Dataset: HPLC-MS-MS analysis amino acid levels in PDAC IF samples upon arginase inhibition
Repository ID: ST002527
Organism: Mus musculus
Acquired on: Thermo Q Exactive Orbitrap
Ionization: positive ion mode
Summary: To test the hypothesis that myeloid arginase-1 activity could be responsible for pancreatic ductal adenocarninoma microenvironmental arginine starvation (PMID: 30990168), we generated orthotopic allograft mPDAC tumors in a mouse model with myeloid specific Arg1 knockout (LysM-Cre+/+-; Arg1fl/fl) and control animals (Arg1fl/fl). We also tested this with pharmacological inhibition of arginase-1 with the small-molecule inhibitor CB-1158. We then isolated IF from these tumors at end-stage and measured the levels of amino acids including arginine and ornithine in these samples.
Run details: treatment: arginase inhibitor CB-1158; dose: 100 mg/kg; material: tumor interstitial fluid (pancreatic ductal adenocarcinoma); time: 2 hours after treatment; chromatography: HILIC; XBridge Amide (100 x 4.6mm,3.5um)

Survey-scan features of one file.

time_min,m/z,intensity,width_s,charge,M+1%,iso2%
3.03,491.2911,4.5e4,11,1,34,-
3.09,83.0627,7.6e4,24,1,13,13
3.11,492.3230,3.1e5,9,1,30,6
3.11,434.0312,4.0e4,8,-,-,-
3.14,433.7801,4.2e4,8,-,-,-
3.21,483.6459,4.5e4,10,3,95,-
3.21,446.3988,3.7e4,10,-,-,-
3.21,389.2531,3.5e4,9,3,72,-
3.24,431.3823,2.3e5,6,1,15,-
3.24,462.1457,2.3e5,14,-,-,-
3.24,448.3876,3.8e4,10,-,-,-
3.26,429.3721,4.4e5,10,-,-,-
3.26,464.1437,5.2e4,10,-,-,-
3.26,371.3150,5.1e4,10,-,-,-
3.26,409.1824,4.1e4,9,-,-,-
3.29,421.2844,4.0e5,10,1,39,-
3.29,463.3311,3.4e5,10,1,31,-
3.29,488.3244,2.6e5,9,-,-,-
3.29,444.2979,2.0e5,10,-,-,-
3.29,391.2838,1.7e5,10,-,-,-
3.29,430.2826,1.1e5,11,-,-,-
3.29,337.2731,8.5e4,10,-,-,-
3.29,490.3442,7.8e4,10,-,-,-
3.29,486.4507,6.4e4,10,-,-,-
3.29,436.2810,6.0e4,7,-,-,-
3.29,445.6352,5.2e4,9,-,-,-
3.29,361.2733,3.9e4,9,-,-,-
3.31,435.1169,4.7e5,11,1,18,35
3.31,416.2669,4.3e5,13,1,21,-
3.31,369.3511,2.9e5,8,1,31,-
3.31,365.2217,2.2e5,13,-,-,-
3.31,226.1799,2.0e5,8,-,-,-
3.31,474.3079,1.7e5,11,1,23,-
3.31,479.0666,1.6e5,8,1,26,97
3.31,386.1608,1.5e5,7,-,-,-
3.31,379.2372,1.4e5,8,-,-,-
3.31,488.3937,1.3e5,10,-,-,-
3.31,480.1563,1.2e5,10,-,-,-
3.31,457.2838,9.5e4,8,-,-,-
3.31,366.3724,8.5e4,8,-,-,-
3.31,371.1008,8.1e4,11,-,-,-
3.31,474.3780,7.5e4,7,-,-,-
3.31,464.3130,6.9e4,6,-,-,-
3.31,431.3359,6.7e4,7,-,-,-
3.31,319.2838,6.7e4,13,-,-,-
3.31,383.3299,6.3e4,17,-,-,-
3.31,460.3626,6.3e4,7,-,-,-
3.31,463.1294,6.0e4,9,-,-,-
3.31,372.2410,5.9e4,10,-,-,-
3.31,488.4321,5.9e4,8,-,-,-
3.31,440.4088,5.1e4,8,-,-,-
3.31,367.3353,4.9e4,10,-,-,-
3.31,83.0637,4.6e4,13,-,-,-
3.31,264.1309,3.9e4,9,-,-,-
3.31,292.2843,3.8e4,10,-,-,-
3.33,460.2932,5.0e5,13,1,22,-
3.33,244.1904,3.6e5,10,1,14,-
3.33,444.1657,1.2e5,7,-,-,-
3.33,343.1537,9.6e4,10,-,-,-
3.33,209.1533,9.4e4,8,-,-,-
3.33,423.3354,8.8e4,10,-,-,-
3.33,464.4300,8.6e4,8,-,-,-
3.33,420.4037,6.7e4,7,-,-,-
3.33,424.2816,6.5e4,6,-,-,-
3.33,492.3883,5.5e4,8,-,-,-
3.33,337.3140,5.4e4,6,-,-,-
3.33,313.1433,5.4e4,7,-,-,-
3.33,355.3676,4.9e4,6,-,-,-
3.33,495.4040,4.3e4,9,-,-,-
3.33,480.2501,3.6e4,6,-,-,-
3.36,364.3417,1.2e5,20,-,-,-
3.36,381.3145,1.2e5,7,-,-,-
3.36,360.1801,1.1e5,11,-,-,-
3.36,402.3568,5.6e4,6,-,-,-
3.36,458.2170,4.1e4,7,-,-,-
3.38,457.3029,7.3e5,14,1,17,57
3.38,446.3832,5.8e5,14,1,23,-
3.38,409.2802,5.6e5,10,1,20,-
3.38,450.3069,3.1e5,11,-,-,-
3.38,494.2060,2.7e5,8,-,-,-
3.38,421.2322,2.7e5,14,-,-,-
3.38,485.2884,2.5e5,11,-,-,-
3.38,354.3361,1.9e5,12,-,-,-
3.38,457.2449,1.8e5,14,-,-,-
3.38,435.1557,1.5e5,11,-,-,-
3.38,422.1856,1.4e5,8,-,-,-
3.38,437.1502,1.4e5,7,-,-,-
3.38,430.2224,1.3e5,14,-,-,-
3.38,481.2221,1.2e5,8,-,-,-
3.38,429.3562,1.1e5,10,-,-,-
3.38,389.2230,9.9e4,11,-,-,-
3.38,353.1520,9.2e4,5,-,-,-
3.38,481.1584,6.8e4,10,-,-,-
3.38,378.3582,6.1e4,11,-,-,-
3.40,369.1820,5.6e5,8,1,19,-
3.40,427.2348,5.2e5,11,1,26,37
3.40,381.2969,5.1e5,8,1,26,-
3.40,422.3105,3.7e5,7,-,-,-
3.40,452.3944,3.1e5,7,1,38,-
3.40,392.2538,3.1e5,8,-,-,-
